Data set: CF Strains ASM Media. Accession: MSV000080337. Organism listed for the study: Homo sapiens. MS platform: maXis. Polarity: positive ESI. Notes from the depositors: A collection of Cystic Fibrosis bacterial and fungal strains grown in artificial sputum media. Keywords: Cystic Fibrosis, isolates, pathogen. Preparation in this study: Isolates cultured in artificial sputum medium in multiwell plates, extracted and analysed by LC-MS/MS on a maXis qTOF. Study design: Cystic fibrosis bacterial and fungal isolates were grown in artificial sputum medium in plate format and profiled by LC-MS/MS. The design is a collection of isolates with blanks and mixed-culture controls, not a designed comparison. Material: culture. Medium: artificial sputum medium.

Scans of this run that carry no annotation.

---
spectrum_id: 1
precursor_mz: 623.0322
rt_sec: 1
data:
  623.0308: 100
  540.0051: 80
  558.0129: 40
  477.9894: 30
  455.9848: 28
  413.9767: 22
  393.9724: 22
  415.9710: 19
  475.9909: 15
  331.9506: 13
  478.9893: 13
  353.9534: 12
  248.9783: 12
  541.0041: 12
  416.9745: 11
  333.9514: 11
  289.9438: 10
  351.9605: 10
  269.9389: 9
  559.0181: 8
  371.9672: 8
  349.9652: 8
  414.9651: 7
  354.9425: 7
  520.0076: 7
  476.9999: 7
  560.0157: 7
  245.9328: 7

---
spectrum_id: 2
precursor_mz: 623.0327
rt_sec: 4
data:
  540.0062: 100
  623.0303: 91
  477.9889: 33
  475.9933: 25
  393.9690: 23
  541.0083: 20
  558.0170: 19
  413.9752: 17
  415.9711: 15
  289.9420: 14
  455.9893: 14
  395.9633: 14
  371.9668: 11
  478.9874: 11
  291.9371: 10
  457.9864: 10
  287.9464: 9
  351.9616: 8
  542.0080: 8
  331.9540: 8
  476.9941: 8
  333.9472: 7
  559.0150: 7
  274.9323: 7
  332.9312: 7
  414.9773: 6
  271.9273: 6
  394.9696: 5

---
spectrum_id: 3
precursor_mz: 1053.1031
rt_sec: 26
data:
  922.0105: 100
  923.0110: 30
  220.0307: 13
  743.0366: 9
  924.0179: 8
  257.9915: 7
  577.5007: 7
  582.3740: 6
  862.9869: 6
  879.3798: 6
  138.0887: 6
  132.0976: 6

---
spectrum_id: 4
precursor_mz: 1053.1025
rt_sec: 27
data:
  922.0114: 100
  923.0143: 24
  924.0128: 17
  922.0996: 10
  220.0396: 10
  672.5055: 8
  682.8810: 7
  746.2695: 7
  922.8738: 6
  429.1558: 6
  204.0539: 5
  921.8975: 5

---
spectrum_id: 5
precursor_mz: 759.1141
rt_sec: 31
data:
  622.0303: 100
  121.0657: 25
  138.0918: 23
  623.0339: 14
  624.0362: 8
  622.1420: 7
  122.0716: 7
  139.0949: 6
  623.1294: 6
  313.9518: 6
  581.0953: 5

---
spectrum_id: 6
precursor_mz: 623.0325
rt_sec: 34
data:
  540.0053: 100
  623.0313: 100
  477.9871: 54
  558.0161: 50
  393.9670: 43
  475.9903: 23
  331.9562: 20
  455.9838: 19
  413.9763: 17
  541.0095: 16
  415.9700: 16
  290.9285: 15
  351.9601: 14
  353.9570: 14
  125.9913: 10
  289.9503: 10
  292.9179: 10
  248.9805: 9
  478.9898: 9
  287.9448: 9
  476.9992: 9
  416.9681: 8
  394.9728: 8
  232.9141: 8
  309.9476: 8
  268.9945: 8
  246.9201: 8
  352.9400: 7

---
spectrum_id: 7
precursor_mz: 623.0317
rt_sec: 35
data:
  540.0068: 100
  623.0308: 86
  558.0156: 63
  475.9944: 39
  477.9884: 35
  455.9876: 32
  331.9522: 23
  541.0082: 22
  415.9715: 21
  393.9681: 19
  351.9538: 17
  478.9893: 12
  457.9828: 11
  411.9889: 11
  496.0000: 11
  125.9923: 9
  247.9256: 9
  332.9463: 9
  373.9634: 8
  458.9877: 8
  333.9459: 8
  269.9360: 8
  291.9418: 8
  413.9773: 8
  354.9367: 7
  476.9943: 7
  559.0226: 7
  395.9643: 7

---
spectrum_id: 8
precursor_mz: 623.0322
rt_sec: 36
data:
  623.0311: 100
  540.0060: 96
  477.9883: 42
  558.0192: 30
  413.9752: 19
  415.9731: 18
  475.9909: 16
  455.9872: 15
  478.9764: 14
  351.9576: 14
  393.9721: 14
  331.9563: 13
  541.0115: 11
  416.9682: 9
  291.9379: 9
  332.9372: 8
  396.9496: 8
  373.9684: 7
  602.0212: 7
  246.9170: 7
  288.9395: 7
  250.9175: 7
  333.9507: 7
  457.9831: 7
  269.9385: 6
  311.9519: 6
  349.9619: 6
  493.9906: 6

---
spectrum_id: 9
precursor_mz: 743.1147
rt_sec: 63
data:
  622.0299: 100
  122.0955: 33
  623.0232: 20
  474.0191: 17
  105.0725: 15
  543.9123: 13
  595.0059: 12
  470.7744: 12
  452.1529: 12
  237.0581: 11
  624.0128: 11
  266.0745: 11
  468.2847: 11
  608.9594: 10
  174.0416: 10
  539.8849: 9
  356.8965: 9
  670.8677: 9
  404.9659: 8
  530.9662: 8
  582.8207: 8
  629.3224: 8
  443.9899: 7
  601.9941: 7
  461.1071: 7
  611.7833: 7
  399.0949: 7
  624.0447: 7

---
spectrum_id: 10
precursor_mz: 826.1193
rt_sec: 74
data:
  622.0254: 100
  205.0956: 35
  188.0703: 26
  623.0351: 20
  622.1334: 13
  718.1551: 12
  369.9928: 12
  640.9545: 12
  227.0737: 11
  767.2404: 11
  249.0578: 10
  319.7438: 10
  180.1707: 10
  189.0789: 10
  549.1525: 10
  257.0855: 9
  398.9954: 9
  474.7808: 9
  551.5308: 8
  621.6956: 8
  624.0323: 8
  589.0516: 8
  725.8091: 8
  691.9967: 7
  548.1141: 7
  579.1358: 7
  757.2192: 7
  789.8923: 7

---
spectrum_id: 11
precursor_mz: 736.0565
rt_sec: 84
data:
  644.0139: 100
  115.0385: 23
  645.0135: 15
  720.4269: 15
  119.0206: 13
  244.1281: 12
  573.9814: 11
  610.8989: 11
  555.7221: 11
  590.6985: 10
  436.9687: 10
  490.6740: 10
  646.0215: 10
  485.0015: 9
  646.1341: 9
  582.5474: 9
  579.9547: 8
  645.1138: 8
  652.8473: 8
  435.1754: 8
  647.4081: 8
  623.0600: 7
  525.8258: 7
  620.8490: 7
  607.0775: 6
  608.9940: 5

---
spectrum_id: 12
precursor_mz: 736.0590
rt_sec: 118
data:
  644.0153: 100
  115.0374: 47
  622.1130: 14
  249.0603: 12
  493.8101: 11
  482.8852: 11
  645.0121: 11
  497.8424: 11
  214.0628: 10
  458.2010: 10
  646.0132: 10
  471.5127: 10
  397.9167: 9
  385.8988: 9
  518.9203: 9
  466.9354: 8
  478.2486: 8
  528.9761: 8
  459.0226: 8
  611.4644: 7
  337.0957: 7
  529.0629: 7
  536.7953: 7
  479.0445: 6
  519.8989: 6
  585.7956: 6
  490.8020: 6
  453.0372: 5

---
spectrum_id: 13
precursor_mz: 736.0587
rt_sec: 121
data:
  644.0117: 100
  115.0349: 15
  645.0177: 15
  188.0710: 15
  271.1016: 13
  115.0617: 12
  397.0292: 12
  201.0399: 11
  326.9505: 11
  500.8944: 11
  647.5554: 11
  545.2847: 11
  434.1480: 10
  98.0836: 10
  538.8700: 9
  516.8713: 9
  531.7917: 9
  227.0959: 8
  392.8969: 8
  322.2767: 8
  685.0711: 8
  625.8125: 8
  183.0670: 7
  414.8831: 7
  147.8900: 7
  479.9849: 7
  514.0145: 6
  606.5786: 6

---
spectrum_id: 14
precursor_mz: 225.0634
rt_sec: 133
data:
  179.0599: 100
  152.0516: 32
  153.0530: 22
  100.0203: 17
  183.1017: 14
  112.0283: 14
  150.9172: 13
  80.9471: 13
  129.0451: 12
  153.9087: 12
  170.0575: 12
  108.9527: 11
  119.0487: 10
  180.0638: 10
  98.9892: 10
  112.9539: 9
  156.0493: 9
  87.9754: 9
  176.1194: 9
  151.0320: 8
  120.9475: 6
  153.8668: 5
  114.9507: 5

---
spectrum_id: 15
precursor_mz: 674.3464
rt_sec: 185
data:
  244.1277: 100
  233.1266: 20
  261.1196: 19
  245.1331: 18
  504.2448: 17
  227.0993: 12
  368.7016: 12
  530.5493: 11
  300.1552: 11
  499.7242: 11
  346.1999: 10
  408.1935: 10
  147.0786: 10
  231.0984: 10
  380.9899: 10
  428.1706: 10
  243.7492: 10
  485.2200: 10
  228.8995: 9
  369.7750: 9
  512.2665: 9
  520.6555: 9
  528.2817: 9
  171.0752: 9
  362.1468: 9
  211.1409: 9
  506.2420: 9
  204.0923: 9

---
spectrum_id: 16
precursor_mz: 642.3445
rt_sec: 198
data:
  472.2389: 100
  226.1188: 77
  355.1593: 75
  115.0846: 41
  356.1686: 25
  473.2398: 25
  198.1241: 24
  357.1764: 23
  227.1348: 21
  262.9872: 20
  455.2126: 20
  549.3164: 19
  223.1143: 18
  375.1848: 18
  202.2367: 17
  498.2772: 17
  112.0790: 17
  415.1908: 17
  258.1049: 16
  265.1159: 16
  525.2702: 16
  186.0970: 16
  430.2509: 16
  110.0678: 15
  129.1006: 15
  454.2227: 15
  86.0932: 15
  214.9651: 15

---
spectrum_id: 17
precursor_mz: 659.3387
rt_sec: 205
data:
  245.1142: 100
  489.2362: 29
  217.1351: 26
  246.1125: 15
  120.0813: 13
  129.1016: 12
  171.0780: 12
  244.0600: 12
  281.0562: 12
  141.1019: 11
  255.1169: 11
  392.1766: 11
  622.0301: 11
  122.0279: 11
  177.1024: 11
  342.9826: 11
  153.0691: 11
  230.1617: 11
  363.2906: 11
  433.2248: 11
  387.2356: 11
  489.1257: 11
  207.1110: 10
  326.1602: 10
  102.0525: 10
  171.1378: 10
  431.2229: 10
  171.1118: 10

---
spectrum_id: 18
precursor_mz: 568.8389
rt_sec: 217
data:
  230.1162: 100
  480.1183: 39
  231.1184: 37
  468.2502: 32
  328.2215: 21
  290.0449: 20
  217.1217: 19
  365.0546: 19
  457.1933: 18
  329.1177: 18
  397.1956: 18
  418.9501: 18
  213.0804: 18
  149.0138: 17
  171.1119: 17
  231.0553: 17
  246.0360: 17
  551.2378: 17
  130.9968: 17
  224.8876: 17
  467.3180: 17
  216.1241: 17
  310.2192: 17
  400.9959: 17
  215.1578: 16
  97.0352: 16
  329.1503: 16
  433.0387: 16

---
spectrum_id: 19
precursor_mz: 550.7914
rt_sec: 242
data:
  230.1124: 100
  231.1185: 45
  235.1473: 28
  263.1410: 28
  357.2534: 18
  191.0650: 15
  136.0590: 15
  308.7570: 15
  416.1793: 14
  528.2123: 14
  188.1526: 14
  413.1030: 14
  421.2230: 14
  292.8442: 13
  379.1893: 13
  414.9798: 13
  415.2511: 13
  365.2173: 13
  187.1070: 13
  413.2606: 12
  399.2078: 12
  102.0584: 12
  153.2018: 12
  200.1500: 12
  386.8793: 12
  281.1392: 11
  299.0199: 11
  305.6770: 11

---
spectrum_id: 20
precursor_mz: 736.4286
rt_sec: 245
data:
  644.0118: 100
  213.1226: 24
  645.0121: 16
  248.1261: 13
  387.0436: 12
  117.0402: 11
  717.7723: 10
  341.9523: 10
  723.8136: 10
  187.1071: 10
  593.0730: 10
  491.2189: 9
  115.0348: 9
  173.0884: 9
  348.9982: 9
  510.0063: 9
  429.2121: 8
  643.0252: 8
  360.8128: 8
  386.7034: 8
  185.0462: 8
  496.1891: 8
  608.1113: 8
  295.0117: 8
  298.1784: 8
  413.0829: 8
  527.0253: 8
  552.7644: 8

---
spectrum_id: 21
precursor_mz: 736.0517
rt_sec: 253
data:
  644.0098: 100
  645.0103: 34
  116.0894: 13
  433.1333: 12
  488.9009: 12
  265.1674: 11
  115.0317: 10
  377.0233: 10
  212.0374: 10
  346.1408: 10
  695.8354: 10
  733.4180: 10
  201.1214: 10
  374.2340: 10
  376.1862: 10
  646.9527: 10
  401.2462: 9
  413.2161: 9
  215.0701: 9
  228.1363: 9
  539.3493: 9
  602.1161: 9
  183.1447: 9
  662.0411: 8
  315.0763: 8
  386.1484: 8
  663.0287: 8
  374.2071: 8

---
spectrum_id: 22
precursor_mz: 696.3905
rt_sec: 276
data:
  245.1119: 100
  246.1166: 20
  341.2577: 20
  342.1832: 18
  583.3148: 18
  395.1848: 17
  487.2846: 17
  584.3232: 17
  200.1403: 16
  535.3310: 16
  559.3593: 15
  296.2009: 15
  161.0955: 15
  227.2004: 14
  295.1516: 14
  444.7146: 13
  142.9375: 13
  608.0324: 13
  155.1142: 12
  372.2292: 12
  175.1526: 12
  309.0958: 12
  159.1085: 12
  551.7316: 12
  611.3357: 12
  542.3123: 12
  676.8481: 12
  412.9452: 11

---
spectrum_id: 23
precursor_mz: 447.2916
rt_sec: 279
data:
  447.2915: 100
  143.0969: 15
  81.0706: 13
  114.0361: 12
  119.0661: 12
  253.8830: 12
  223.1260: 11
  260.8508: 11
  281.0325: 11
  224.0712: 11
  277.0842: 11
  146.9726: 11
  443.9815: 11
  173.0203: 11
  195.0255: 11
  289.0365: 10
  149.0282: 10
  179.0838: 10
  313.2019: 10
  301.2101: 10
  202.0528: 10
  227.0597: 10
  338.8641: 10
  146.0511: 9
  151.0711: 9
  241.0536: 9
  273.0851: 9
  155.0799: 9

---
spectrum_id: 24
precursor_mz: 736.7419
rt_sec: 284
data:
  644.0107: 100
  645.0093: 32
  344.1785: 23
  116.0038: 18
  213.0866: 16
  86.0950: 16
  190.0580: 15
  460.2626: 15
  241.1370: 14
  304.1880: 13
  435.4201: 13
  369.1792: 13
  115.0385: 13
  475.8040: 12
  115.0872: 12
  200.1365: 12
  604.3915: 12
  620.2399: 12
  644.1157: 12
  345.2059: 12
  573.4672: 12
  647.6559: 12
  405.2206: 11
  373.2350: 11
  398.1505: 11
  491.1321: 11
  583.3201: 11
  593.3781: 11

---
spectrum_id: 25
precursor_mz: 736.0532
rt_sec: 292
data:
  644.0096: 100
  645.0084: 26
  644.0999: 23
  255.0751: 15
  473.2444: 15
  399.2535: 15
  339.1933: 14
  376.1551: 14
  643.0295: 14
  175.0631: 12
  605.0312: 12
  115.0529: 12
  493.6635: 11
  733.0066: 11
  645.9969: 11
  115.0251: 10
  276.8756: 10
  414.9227: 10
  599.1828: 10
  643.1153: 10
  482.0068: 10
  604.9432: 10
  115.0334: 10
  245.1198: 9
  556.8514: 9
  460.0147: 9
  618.0035: 9
  113.0785: 9

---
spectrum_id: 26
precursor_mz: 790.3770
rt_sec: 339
data:
  409.1607: 100
  387.1796: 70
  388.1830: 58
  105.0707: 56
  267.1219: 27
  121.0630: 27
  404.1956: 19
  268.1211: 18
  369.1711: 13
  65.0485: 12
  184.0736: 11
  264.1001: 11
  606.5800: 11
  281.1001: 11
  147.0631: 10
  589.1046: 10
  269.1311: 10
  101.9559: 10
  249.1163: 10
  282.2764: 10
  615.9836: 10
  153.8371: 10
  507.8219: 9
  676.1035: 9
  45.0423: 9
  148.0590: 9
  404.3099: 9
  677.0031: 9

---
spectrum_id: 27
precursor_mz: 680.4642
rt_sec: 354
data:
  680.4695: 100
  622.0387: 39
  437.1934: 31
  294.1385: 26
  438.1989: 25
  435.1715: 24
  110.0699: 22
  453.9262: 22
  664.9297: 21
  303.8381: 20
  447.2593: 20
  252.9055: 19
  313.1143: 19
  303.1593: 19
  164.9326: 18
  519.8400: 18
  160.9520: 17
  459.0482: 17
  216.1181: 17
  320.1283: 16
  609.0091: 16
  266.9348: 16
  620.0720: 16
  423.0818: 15
  457.3207: 15
  566.0655: 15
  224.1399: 15
  620.7503: 15

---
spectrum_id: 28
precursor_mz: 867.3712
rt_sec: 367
data:
  453.1657: 100
  454.1698: 19
  455.1673: 11
  437.1914: 9
  438.1930: 5
  416.2074: 3

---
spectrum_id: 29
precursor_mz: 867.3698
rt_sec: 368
data:
  453.1665: 100
  454.1739: 35
  455.1662: 16
  437.1943: 12
  456.1629: 7
  273.1045: 5
  438.1951: 4
  453.1126: 4
  457.2030: 4
  606.5607: 4
  369.3659: 4
  127.0475: 3
  375.7080: 3
  453.9477: 3

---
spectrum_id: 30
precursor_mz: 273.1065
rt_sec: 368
data:
  160.0702: 100
  126.0278: 56
  159.0679: 50
  139.0407: 46
  109.0994: 45
  119.0833: 43
  161.0424: 43
  173.0803: 43
  254.2408: 43
  107.0829: 42
  153.0737: 42
  97.0624: 41
  172.0775: 41
  108.1139: 40
  186.0886: 40
  174.0913: 40
  131.0023: 37
  180.9774: 37
  207.0277: 37
  64.0964: 36
  202.1074: 36
  112.0830: 36
  175.0446: 33
  188.9604: 32
  271.1076: 32
  166.0529: 31
  163.0237: 30
  102.0140: 29

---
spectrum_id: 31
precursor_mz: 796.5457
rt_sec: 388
data:
  796.5435: 100
  184.0738: 23
  483.0022: 23
  185.9286: 23
  794.7991: 22
  175.1051: 21
  239.1928: 21
  217.1417: 19
  371.1521: 18
  347.2175: 18
  509.0005: 18
  466.3419: 18
  613.5146: 17
  711.9250: 17
  359.0060: 16
  779.1183: 16
  437.1888: 16
  606.5575: 15
  737.5089: 15
  602.0228: 15
  608.5615: 15
  438.1947: 14
  439.2190: 14
  203.1957: 14
  516.2872: 14
  739.2644: 14
  648.3179: 14
  541.0767: 13

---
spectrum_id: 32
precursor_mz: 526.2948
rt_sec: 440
data:
  184.0726: 100
  465.2343: 38
  526.2890: 33
  341.3058: 18
  167.9807: 14
  466.2435: 12
  424.9933: 10
  301.1371: 9
  124.9391: 9
  185.0773: 9
  171.0883: 8
  185.9907: 8
  261.0854: 8
  465.3217: 8
  86.0946: 8
  155.0080: 8
  524.2728: 8
  483.2444: 8
  156.0668: 7
  302.1437: 7
  308.7852: 7
  341.3683: 7
  343.3250: 7
  278.1476: 7
  387.0008: 7
  258.1100: 7
  297.1497: 7
  342.2981: 7

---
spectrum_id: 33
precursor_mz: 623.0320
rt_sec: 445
data:
  540.0032: 100
  623.0317: 89
  393.9694: 39
  477.9897: 32
  558.0184: 27
  353.9510: 22
  475.9919: 21
  415.9739: 20
  413.9767: 17
  455.9847: 16
  291.9437: 13
  331.9521: 13
  312.3301: 12
  602.0391: 11
  540.9966: 10
  245.9336: 10
  243.0081: 10
  333.9450: 10
  274.9574: 9
  458.0219: 9
  478.1873: 9
  244.9362: 8
  434.8228: 8
  508.0686: 8
  621.4625: 8
  248.9821: 8
  309.9516: 8
  310.9930: 8

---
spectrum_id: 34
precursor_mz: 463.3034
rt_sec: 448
data:
  463.3044: 100
  240.9426: 12
  201.1271: 10
  392.3647: 10
  393.2197: 10
  102.8532: 9
  282.1734: 9
  251.0971: 9
  207.0479: 8
  278.8508: 8
  373.1927: 7
  372.9854: 7
  404.9940: 7
  430.0320: 7
  137.0579: 6
  225.0752: 6
  346.2482: 6
  377.1875: 6
  378.2325: 6
  172.9472: 6
  322.3049: 6
  461.2695: 5
  165.1654: 5
  121.0613: 5
  258.8610: 5
  140.9058: 4
  412.9576: 4

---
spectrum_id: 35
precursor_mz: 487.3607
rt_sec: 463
data:
  487.3584: 100
  261.1820: 14
  179.0761: 13
  263.0261: 13
  168.9992: 13
  485.2035: 12
  184.0743: 12
  258.1390: 12
  341.2143: 12
  334.2915: 11
  157.1067: 11
  97.1057: 10
  136.0511: 10
  245.0860: 10
  189.1658: 10
  109.0649: 9
  165.0302: 9
  138.1424: 9
  199.1167: 9
  315.0097: 9
  443.1240: 9
  365.3054: 8
  196.1322: 8
  445.2774: 8
  446.2939: 8
  236.8565: 7
  290.0923: 7
  239.9596: 7

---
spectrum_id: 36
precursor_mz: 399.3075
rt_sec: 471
data:
  399.3071: 100
  98.0500: 13
  157.1065: 12
  184.1307: 12
  286.2417: 12
  397.2386: 12
  88.0761: 11
  111.0815: 11
  102.0905: 10
  188.0708: 10
  281.0592: 9
  203.1818: 9
  252.9780: 9
  169.0894: 8
  353.9622: 8
  116.0680: 8
  198.8697: 8
  198.1303: 8
  380.3230: 7
  184.0713: 7
  256.0000: 6
  294.3190: 6
  333.9458: 6
  397.2862: 6
  267.2692: 6
  325.3382: 6
  340.3515: 5
  215.9543: 5

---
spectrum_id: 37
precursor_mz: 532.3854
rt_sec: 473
data:
  108.0851: 100
  157.1264: 89
  328.2418: 87
  265.1513: 80
  168.0416: 71
  470.2657: 70
  482.9330: 70
  217.0248: 67
  131.0717: 66
  132.1047: 65
  313.2548: 65
  480.5246: 65
  365.1872: 63
  328.7282: 62
  395.3274: 62
  439.0113: 62
  311.2596: 59
  479.1921: 57
  335.2476: 56
  503.9148: 56
  477.2968: 55
  242.1598: 54
  159.1362: 52
  182.1239: 50
  335.8958: 50
  350.8127: 50
  495.1579: 49
  473.3875: 46

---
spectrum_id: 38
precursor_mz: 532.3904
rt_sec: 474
data:
  532.3864: 100
  369.3316: 54
  184.0766: 40
  530.3523: 40
  249.1540: 37
  497.0215: 36
  233.0443: 34
  181.1219: 34
  438.9235: 34
  110.0676: 32
  382.1120: 32
  459.3159: 31
  475.2531: 31
  225.0601: 30
  319.1860: 30
  242.2834: 29
  290.0782: 29
  463.4191: 29
  144.9767: 28
  410.2753: 28
  232.0985: 28
  166.0939: 27
  233.1839: 27
  327.0433: 27
  466.3851: 26
  208.1046: 25
  387.1801: 25
  471.1796: 25

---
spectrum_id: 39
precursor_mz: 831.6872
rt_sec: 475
data:
  184.0735: 100
  104.1109: 16
  500.0663: 16
  204.0837: 14
  113.0574: 12
  283.2595: 11
  134.0883: 11
  321.2556: 10
  520.4331: 10
  256.9644: 10
  566.5045: 10
  691.5419: 10
  820.9699: 10
  690.6522: 10
  185.0746: 9
  389.1187: 9
  477.2312: 9
  827.4644: 9
  477.1096: 9
  549.0547: 9
  577.5391: 9
  647.4732: 9
  647.5895: 9
  795.6179: 8
  335.1818: 8
  446.1074: 8
  827.6359: 8
  135.0591: 8

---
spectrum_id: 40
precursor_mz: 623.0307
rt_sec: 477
data:
  540.0057: 100
  623.0331: 89
  558.0167: 33
  475.9890: 25
  393.9700: 22
  477.9909: 21
  413.9753: 21
  455.9915: 19
  351.9617: 12
  333.9502: 12
  479.0029: 12
  415.9760: 12
  620.4423: 12
  247.9289: 11
  264.2672: 11
  541.0126: 11
  269.9363: 10
  248.9754: 10
  331.9574: 10
  311.9453: 8
  292.9243: 6
  621.1809: 6
  558.0911: 6
  457.9908: 6
  354.9652: 6
  438.0081: 6
  353.9561: 6
  289.9370: 6

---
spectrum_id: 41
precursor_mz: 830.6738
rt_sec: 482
data:
  184.0740: 100
  185.0732: 24
  264.2684: 21
  689.6372: 18
  177.1579: 10
  111.0794: 10
  174.1964: 10
  515.3174: 10
  306.2787: 10
  269.1053: 9
  133.0844: 8
  384.3188: 8
  653.9391: 8
  687.6172: 8
  691.6480: 8
  295.2645: 8
  254.8279: 8
  690.7245: 8
  629.6021: 7
  690.6454: 7
  352.0090: 7
  691.7256: 7
  265.2420: 7
  377.3286: 7
  493.2402: 7
  649.6052: 7
  828.5006: 7
  529.0033: 6

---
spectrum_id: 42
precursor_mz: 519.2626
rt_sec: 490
data:
  519.2594: 100
  149.0576: 15
  102.0583: 14
  363.1720: 14
  467.2964: 14
  105.0686: 14
  332.0743: 13
  251.0504: 13
  307.1090: 12
  306.3102: 12
  307.3060: 12
  340.7847: 12
  247.2222: 12
  314.1246: 11
  461.2762: 11
  295.0905: 11
  133.1028: 11
  389.2606: 10
  481.1222: 10
  251.1288: 10
  402.3424: 10
  188.0710: 10
  334.3422: 10
  44.9930: 10
  305.2361: 10
  117.0661: 9
  308.1057: 9
  455.2783: 9

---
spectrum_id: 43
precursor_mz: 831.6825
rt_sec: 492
data:
  184.0728: 100
  185.0788: 23
  689.6395: 17
  690.6658: 10
  86.0987: 8
  689.6970: 8
  464.3099: 8
  123.1171: 8
  264.2776: 8
  283.0222: 8
  125.0013: 7
  445.1090: 7
  747.0144: 7
  224.8933: 7
  616.5027: 7
  186.0725: 7
  627.1900: 7
  363.8891: 7
  489.1779: 7
  313.2723: 7
  364.2305: 7
  446.3639: 7
  474.2918: 7
  652.5804: 7
  724.3270: 7
  268.8476: 6
  647.6132: 6
  649.1287: 6

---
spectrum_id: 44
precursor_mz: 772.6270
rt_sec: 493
data:
  184.0735: 100
  264.2667: 27
  633.5844: 15
  710.4786: 14
  575.5825: 12
  593.5690: 12
  603.5413: 12
  147.1582: 11
  770.5641: 11
  252.2734: 11
  520.2538: 11
  166.0626: 10
  252.1282: 10
  265.2740: 10
  108.0892: 10
  195.0049: 10
  564.2645: 9
  630.5449: 9
  574.5591: 9
  576.5685: 9
  175.1316: 9
  283.2764: 9
  675.6129: 9
  162.9553: 9
  282.2693: 9
  307.0897: 9
  129.0654: 9
  594.5988: 9

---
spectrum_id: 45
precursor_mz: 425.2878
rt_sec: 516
data:
  425.2873: 100
  326.2993: 11
  185.0760: 7
  109.1022: 7
  381.2851: 6
  97.1017: 6
  159.0226: 6
  98.0942: 6
  161.1663: 6
  268.9129: 6
  280.3023: 6
  367.2148: 6
  166.0890: 5
  337.1977: 5
  161.0225: 5
  299.1816: 5
  268.2971: 5
  166.9791: 5
  213.0895: 5
  228.2295: 5
  311.3403: 5
  159.1211: 5
  353.1885: 5
  120.0791: 4
  265.2161: 4
  294.2713: 4
  410.3643: 4
  106.9925: 4

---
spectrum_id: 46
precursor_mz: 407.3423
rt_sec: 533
data:
  407.3409: 100
  184.0730: 36
  264.2670: 19
  250.1754: 10
  121.0832: 6
  268.2419: 5
  110.8491: 5
  138.0792: 5
  361.2738: 5
  104.0745: 5
  266.1736: 5
  221.1885: 5
  304.8229: 5
  108.0438: 5
  166.0885: 5
  262.2462: 5
  130.1222: 4
  405.3517: 4
  178.1329: 4
  143.0970: 4
  348.1295: 4
  191.1146: 4
  80.9472: 4
  135.1240: 4
  265.2719: 4
  405.3984: 4
  279.3059: 3
  345.2060: 3

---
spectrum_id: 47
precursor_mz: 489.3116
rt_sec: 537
data:
  489.3131: 100
  369.3360: 13
  132.1025: 11
  309.1976: 11
  201.0554: 10
  333.2417: 9
  321.2390: 9
  429.2824: 8
  153.0051: 8
  138.0512: 8
  268.0271: 8
  275.1654: 8
  360.1338: 8
  363.1655: 8
  137.1022: 7
  216.2000: 7
  247.2410: 7
  252.1631: 7
  167.1488: 7
  449.3300: 7
  186.0536: 7
  282.2939: 7
  303.0744: 7
  187.1480: 7
  319.2362: 7
  487.2989: 7
  136.0731: 7
  436.2088: 7

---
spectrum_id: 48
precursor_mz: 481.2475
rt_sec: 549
data:
  481.2490: 100
  439.3115: 19
  275.0833: 15
  89.0621: 14
  326.2854: 13
  207.0309: 11
  210.1401: 11
  340.3224: 11
  265.1450: 11
  425.1794: 10
  184.0769: 10
  370.2955: 10
  425.2392: 10
  479.4362: 10
  109.0981: 9
  159.0034: 9
  308.9564: 9
  350.1617: 9
  191.1833: 9
  336.3661: 9
  267.2856: 9
  87.0438: 8
  188.0655: 8
  422.2970: 8
  405.2023: 8
  213.0287: 8
  253.1394: 8
  170.1147: 8

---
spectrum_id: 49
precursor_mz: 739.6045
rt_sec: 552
data:
  381.2972: 100
  382.3008: 23
  184.0732: 21
  682.4785: 14
  164.0082: 10
  683.4824: 6
  558.4760: 6
  383.3019: 6
  382.2597: 6
  185.0723: 5
  458.8389: 5
  133.9341: 5
  293.7292: 5
  737.4560: 5
  385.2369: 5
  183.8960: 4
  85.0028: 4
  302.0765: 4
  176.0957: 4
  577.5106: 4
  80.9471: 4
  81.0759: 4
  242.2865: 4
  435.2705: 4
  737.5688: 4
  382.3658: 4
  543.4147: 4
  480.2585: 4

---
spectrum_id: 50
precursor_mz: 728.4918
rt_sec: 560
data:
  591.5339: 100
  184.0746: 33
  589.5879: 23
  589.5421: 19
  157.1089: 19
  629.5571: 18
  685.4296: 18
  725.5289: 15
  467.4078: 15
  197.1104: 14
  243.1167: 14
  686.4416: 14
  175.1376: 14
  566.0793: 14
  93.0682: 13
  186.1214: 13
  282.2765: 13
  215.1401: 13
  487.3465: 12
  158.8279: 12
  724.5105: 12
  173.1250: 12
  117.0900: 12
  311.1124: 12
  494.3177: 11
  233.1703: 11
  725.3120: 11
  117.9668: 10

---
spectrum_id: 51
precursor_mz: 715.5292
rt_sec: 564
data:
  184.0728: 100
  577.5197: 61
  175.1332: 24
  117.0917: 15
  186.1243: 13
  578.5233: 12
  233.1763: 9
  576.4813: 8
  349.2585: 7
  176.1370: 7
  575.4971: 7
  339.2917: 7
  712.4828: 7
  274.1902: 6
  392.3138: 6
  108.0893: 6
  244.1687: 6
  576.3750: 6
  204.1522: 6
  462.2865: 6
  181.0927: 6
  335.2624: 6
  185.0437: 5
  599.4175: 5
  423.9245: 5
  227.1348: 5
  177.1421: 5
  389.2510: 5
